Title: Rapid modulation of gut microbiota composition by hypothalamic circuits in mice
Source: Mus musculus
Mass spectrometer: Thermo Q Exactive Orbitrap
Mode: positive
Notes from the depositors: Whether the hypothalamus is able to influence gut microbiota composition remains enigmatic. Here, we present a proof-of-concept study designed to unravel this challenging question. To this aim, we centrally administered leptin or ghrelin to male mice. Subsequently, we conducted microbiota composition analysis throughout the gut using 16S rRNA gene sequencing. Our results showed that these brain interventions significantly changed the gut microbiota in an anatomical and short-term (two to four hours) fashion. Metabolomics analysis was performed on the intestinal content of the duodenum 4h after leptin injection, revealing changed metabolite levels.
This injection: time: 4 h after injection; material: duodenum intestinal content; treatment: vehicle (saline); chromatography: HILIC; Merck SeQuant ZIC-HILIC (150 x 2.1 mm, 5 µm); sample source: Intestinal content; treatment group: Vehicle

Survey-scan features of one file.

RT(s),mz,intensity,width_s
326,200.1644,8.5e5,23
326,366.2635,4.8e5,16
326,170.1175,2.3e5,45
326,444.3319,1.3e5,13
326,203.1177,1.1e5,13
326,181.1334,1.0e5,55
326,218.1286,8.1e4,13
326,128.1433,6.0e4,23
326,178.1226,5.9e4,19
329,72.0808,4.1e5,26
329,240.1954,2.9e5,13
329,220.1000,2.2e5,32
329,866.6254,1.2e5,16
329,354.2634,9.5e4,13
329,202.1802,5.4e4,13
329,195.1492,4.6e4,19
329,269.1071,3.8e4,49
329,343.1972,3.8e4,13
329,151.0865,3.7e4,42
329,667.3427,3.4e4,23
332,151.0613,2.0e6,58
332,144.9821,1.8e6,32
332,206.0844,1.8e6,32
332,84.0807,1.7e6,32
332,114.0913,1.1e6,45
332,245.1857,8.8e5,16
332,382.2583,4.6e5,16
332,204.1130,3.5e5,19
332,328.2478,2.4e5,23
332,154.1225,2.1e5,13
332,438.3208,2.0e5,16
332,142.0862,2.0e5,16
332,299.2325,1.8e5,23
332,132.0113,6.8e4,26
332,248.1754,6.6e4,19
332,838.5938,6.4e4,19
332,228.1956,5.7e4,39
332,111.0917,5.3e4,126
332,514.4094,4.0e4,13
332,188.0740,3.5e4,29
